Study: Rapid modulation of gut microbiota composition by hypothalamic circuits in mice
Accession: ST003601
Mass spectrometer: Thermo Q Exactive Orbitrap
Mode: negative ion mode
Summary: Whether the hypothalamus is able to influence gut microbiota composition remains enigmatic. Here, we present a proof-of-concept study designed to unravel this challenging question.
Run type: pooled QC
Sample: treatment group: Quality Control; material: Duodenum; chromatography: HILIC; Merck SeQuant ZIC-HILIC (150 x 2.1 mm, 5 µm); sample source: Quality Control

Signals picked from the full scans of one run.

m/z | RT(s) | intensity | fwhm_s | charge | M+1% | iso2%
309.977 | 1483 | 2.9e4 | 26 | - | - | -
270.935 | 1483 | 2.8e4 | 42 | - | - | -
90.981 | 1486 | 4.5e5 | 39 | - | - | -
209.950 | 1486 | 1.6e5 | 170 | - | - | -
130.063 | 1486 | 2.8e4 | 26 | - | - | -
187.098 | 1489 | 5.1e4 | 61 | - | - | -
172.942 | 1489 | 4.4e4 | 23 | - | - | -
311.223 | 1489 | 4.0e4 | 29 | - | - | -
131.048 | 1489 | 3.6e4 | 35 | - | - | -
295.228 | 1489 | 3.6e4 | 93 | - | - | -
162.983 | 1489 | 2.7e4 | 23 | - | - | -
184.903 | 1489 | 2.3e4 | 19 | - | - | -
187.871 | 1496 | 8.9e4 | 51 | - | - | -
247.918 | 1496 | 4.8e4 | 64 | - | - | -
217.878 | 1496 | 4.8e4 | 84 | - | - | -
188.934 | 1496 | 4.4e4 | 29 | - | - | -
192.856 | 1496 | 4.2e4 | 71 | - | - | -
183.005 | 1496 | 3.8e4 | 39 | - | - | -
316.910 | 1496 | 3.6e4 | 26 | - | - | -
181.073 | 1496 | 3.3e4 | 39 | - | - | -
147.971 | 1496 | 2.5e4 | 29 | - | - | -
143.072 | 1499 | 3.1e4 | 23 | - | - | -
160.880 | 1502 | 3.4e4 | 26 | - | - | -
187.853 | 1505 | 8.2e4 | 35 | - | - | -
401.292 | 1505 | 2.9e4 | 29 | - | - | -
232.932 | 1509 | 2.7e4 | 19 | - | - | -
68.996 | 1512 | 3.8e5 | 35 | - | - | -
195.856 | 1512 | 8.2e4 | 93 | - | - | -
265.877 | 1512 | 5.2e4 | 55 | - | - | -
210.932 | 1512 | 4.0e4 | 42 | - | - | -
343.894 | 1512 | 3.7e4 | 16 | - | - | -
178.921 | 1515 | 6.7e4 | 99 | - | - | -
91.028 | 1518 | 4.1e5 | 48 | - | - | -
197.853 | 1518 | 1.0e5 | 93 | - | - | -
199.888 | 1518 | 7.1e4 | 144 | - | - | -
113.026 | 1518 | 6.3e4 | 315 | - | - | -
165.838 | 1518 | 5.8e4 | 115 | - | - | -
213.917 | 1518 | 5.1e4 | 164 | - | - | -
73.971 | 1518 | 4.3e4 | 141 | - | - | -
174.830 | 1518 | 3.6e4 | 96 | - | - | -
169.063 | 1518 | 2.8e4 | 22 | - | - | -
130.089 | 1522 | 1.6e5 | 19 | - | - | -
90.991 | 1522 | 1.3e5 | 32 | - | - | -
148.981 | 1522 | 4.5e4 | 67 | - | - | -
467.301 | 1522 | 2.9e4 | 29 | - | - | -
228.999 | 1525 | 1.7e5 | 29 | - | - | -
163.874 | 1525 | 1.3e5 | 144 | - | - | -
91.022 | 1525 | 7.2e4 | 109 | - | - | -
239.904 | 1525 | 7.0e4 | 151 | - | - | -
139.874 | 1525 | 3.8e4 | 51 | - | - | -
163.930 | 1525 | 3.4e4 | 19 | - | - | -
245.902 | 1525 | 2.9e4 | 29 | - | - | -
90.981 | 1531 | 3.8e5 | 38 | - | - | -
170.834 | 1531 | 2.1e5 | 125 | - | - | -
172.831 | 1531 | 1.0e5 | 119 | - | - | -
91.029 | 1534 | 3.0e5 | 19 | - | - | -
265.877 | 1534 | 5.1e4 | 103 | - | - | -
143.036 | 1534 | 3.6e4 | 32 | - | - | -
282.941 | 1534 | 2.4e4 | 16 | - | - | -
168.837 | 1538 | 1.3e5 | 141 | - | - | -
94.973 | 1538 | 4.6e4 | 39 | - | - | -
241.990 | 1538 | 4.0e4 | 38 | - | - | -
90.986 | 1541 | 6.2e4 | 87 | - | - | -
88.005 | 1541 | 4.9e4 | 35 | - | - | -
91.023 | 1541 | 4.0e4 | 16 | - | - | -
84.944 | 1544 | 3.6e4 | 58 | - | - | -
68.996 | 1547 | 4.3e5 | 32 | - | - | -
91.027 | 1547 | 4.0e5 | 22 | - | - | -
102.021 | 1547 | 2.1e5 | 29 | - | - | -
187.099 | 1547 | 5.6e4 | 32 | - | - | -
199.851 | 1547 | 5.3e4 | 77 | - | - | -
213.911 | 1547 | 5.2e4 | 463 | - | - | -
207.838 | 1547 | 5.1e4 | 90 | - | - | -
84.010 | 1547 | 4.8e4 | 38 | - | - | -
185.058 | 1547 | 4.5e4 | 215 | - | - | -
156.068 | 1547 | 4.5e4 | 83 | - | - | -
172.099 | 1547 | 4.3e4 | 51 | - | - | -
129.977 | 1550 | 9.1e5 | 463 | - | - | -
91.028 | 1550 | 4.1e5 | 61 | - | - | -
124.892 | 1550 | 9.3e4 | 199 | - | - | -
96.961 | 1550 | 6.7e4 | 58 | - | - | -
146.925 | 1550 | 6.4e4 | 42 | - | - | -
140.037 | 1550 | 4.9e4 | 58 | - | - | -
183.005 | 1550 | 4.9e4 | 67 | - | - | -
130.994 | 1554 | 4.8e4 | 29 | - | - | -
272.912 | 1554 | 4.3e4 | 147 | - | - | -
153.032 | 1554 | 3.8e4 | 19 | - | - | -
90.911 | 1554 | 3.7e4 | 39 | - | - | -
320.842 | 1554 | 3.3e4 | 26 | - | - | -
186.898 | 1557 | 3.8e5 | 180 | - | - | -
170.885 | 1557 | 7.7e4 | 61 | - | - | -
248.887 | 1557 | 5.5e4 | 164 | - | - | -
185.094 | 1557 | 5.2e4 | 55 | - | - | -
184.903 | 1557 | 3.8e4 | 39 | - | - | -
168.888 | 1560 | 2.2e5 | 212 | - | - | -
163.930 | 1560 | 5.3e4 | 55 | - | - | -
195.907 | 1560 | 5.3e4 | 112 | - | - | -
238.932 | 1560 | 4.9e4 | 48 | - | - | -
310.932 | 1560 | 4.4e4 | 74 | - | - | -
304.236 | 1560 | 3.2e4 | 58 | - | - | -
257.919 | 1560 | 3.2e4 | 26 | - | - | -
91.023 | 1563 | 7.4e4 | 29 | - | - | -
192.068 | 1563 | 5.0e4 | 26 | - | - | -
295.228 | 1563 | 3.8e4 | 51 | - | - | -
160.063 | 1563 | 3.7e4 | 19 | - | - | -
157.884 | 1566 | 8.3e4 | 189 | - | - | -
136.911 | 1566 | 7.6e4 | 122 | - | - | -
142.983 | 1566 | 7.2e4 | 58 | - | - | -
117.057 | 1566 | 5.0e4 | 148 | - | - | -
192.856 | 1566 | 4.0e4 | 151 | - | - | -
363.835 | 1566 | 3.3e4 | 23 | - | - | -
160.898 | 1566 | 3.2e4 | 19 | - | - | -
224.909 | 1570 | 1.3e5 | 205 | - | - | -
115.005 | 1570 | 6.2e4 | 93 | - | - | -
175.982 | 1570 | 3.7e4 | 35 | - | - | -
129.033 | 1570 | 3.5e4 | 45 | - | - | -
118.006 | 1573 | 4.9e4 | 61 | - | - | -
118.024 | 1573 | 3.0e4 | 19 | - | - | -
212.885 | 1576 | 3.6e5 | 208 | - | - | -
122.896 | 1576 | 2.9e5 | 205 | - | - | -
190.860 | 1576 | 2.1e5 | 250 | - | - | -
146.984 | 1576 | 1.4e5 | 29 | - | - | -
188.896 | 1576 | 1.2e5 | 180 | - | - | -
240.902 | 1576 | 1.0e5 | 196 | - | - | -
126.882 | 1576 | 6.8e4 | 250 | - | - | -
72.993 | 1576 | 6.5e4 | 42 | - | - | -
164.958 | 1576 | 3.3e4 | 119 | - | - | -
142.997 | 1576 | 2.9e4 | 45 | - | - | -
185.867 | 1579 | 8.0e5 | 257 | - | - | -
91.991 | 1579 | 7.6e4 | 148 | - | - | -
145.863 | 1579 | 5.8e4 | 86 | - | - | -
96.961 | 1579 | 5.7e4 | 42 | - | - | -
160.042 | 1579 | 4.0e4 | 58 | - | - | -
125.026 | 1579 | 3.6e4 | 48 | - | - | -
197.964 | 1582 | 2.0e5 | 199 | - | - | -
159.973 | 1582 | 9.4e4 | 128 | - | - | -
187.871 | 1582 | 8.7e4 | 64 | - | - | -
240.911 | 1582 | 8.3e4 | 93 | - | - | -
214.892 | 1582 | 6.0e4 | 125 | - | - | -
130.994 | 1582 | 5.4e4 | 29 | - | - | -
235.927 | 1582 | 5.0e4 | 87 | - | - | -
137.047 | 1582 | 3.4e4 | 87 | - | - | -
226.065 | 1589 | 4.6e4 | 45 | - | - | -
432.839 | 1589 | 3.2e4 | 42 | - | - | -
236.005 | 1589 | 3.0e4 | 22 | - | - | -
180.901 | 1592 | 1.5e5 | 266 | - | - | -
94.012 | 1592 | 5.7e4 | 160 | - | - | -
139.874 | 1592 | 4.5e4 | 38 | - | - | -
203.937 | 1595 | 8.5e4 | 93 | - | - | -
187.853 | 1595 | 8.2e4 | 29 | - | - | -
265.851 | 1595 | 7.8e4 | 38 | - | - | -
253.827 | 1595 | 7.3e4 | 51 | - | - | -
187.935 | 1595 | 6.1e4 | 157 | - | - | -
189.871 | 1595 | 5.9e4 | 225 | - | - | -
125.874 | 1595 | 5.3e4 | 90 | - | - | -
131.048 | 1595 | 4.0e4 | 22 | - | - | -
192.068 | 1595 | 3.6e4 | 42 | - | - | -
197.068 | 1595 | 3.2e4 | 35 | - | - | -
182.996 | 1598 | 1.1e5 | 54 | - | - | -
205.840 | 1598 | 5.2e4 | 122 | - | - | -
207.838 | 1598 | 4.2e4 | 45 | - | - | -
153.032 | 1598 | 3.7e4 | 54 | - | - | -
68.996 | 1602 | 5.7e5 | 29 | - | - | -
258.819 | 1602 | 8.2e4 | 48 | - | - | -
255.010 | 1602 | 4.2e4 | 32 | - | - | -
237.951 | 1602 | 4.0e4 | 35 | - | - | -
243.062 | 1602 | 3.8e4 | 29 | - | - | -
226.997 | 1602 | 3.6e4 | 22 | - | - | -
183.899 | 1602 | 3.1e4 | 22 | - | - | -
143.866 | 1605 | 2.5e5 | 270 | - | - | -
317.831 | 1605 | 1.0e5 | 112 | - | - | -
247.892 | 1605 | 6.8e4 | 122 | - | - | -
267.848 | 1605 | 6.7e4 | 176 | - | - | -
224.828 | 1605 | 6.1e4 | 131 | - | - | -
112.042 | 1605 | 4.8e4 | 86 | - | - | -
185.846 | 1605 | 4.1e4 | 58 | - | - | -
257.819 | 1608 | 9.1e5 | 221 | - | - | -
92.011 | 1608 | 8.3e4 | 58 | - | - | -
221.843 | 1608 | 7.7e4 | 58 | - | - | -
160.880 | 1608 | 4.3e4 | 35 | - | - | -
126.906 | 1608 | 4.2e4 | 51 | - | - | -
255.822 | 1611 | 9.2e5 | 221 | - | - | -
86.000 | 1611 | 4.5e5 | 99 | - | - | -
91.028 | 1611 | 3.6e5 | 35 | - | - | -
219.846 | 1611 | 1.0e5 | 109 | - | - | -
91.024 | 1611 | 5.6e4 | 42 | - | - | -
188.934 | 1611 | 3.9e4 | 19 | - | - | -
90.981 | 1614 | 3.7e5 | 54 | - | - | -
182.998 | 1614 | 2.1e5 | 154 | - | - | -
94.973 | 1614 | 4.6e4 | 32 | - | - | -
162.057 | 1614 | 4.6e4 | 305 | - | - | -
142.997 | 1614 | 2.8e4 | 32 | - | - | -
295.228 | 1618 | 4.1e4 | 29 | - | - | -
100.934 | 1618 | 4.0e4 | 38 | - | - | -
182.983 | 1621 | 2.5e5 | 29 | - | - | -
146.973 | 1621 | 9.6e4 | 180 | - | - | -
170.945 | 1621 | 8.3e4 | 138 | - | - | -
376.877 | 1621 | 4.2e4 | 64 | - | - | -
434.835 | 1621 | 2.8e4 | 19 | - | - | -
141.869 | 1624 | 4.2e5 | 241 | - | - | -
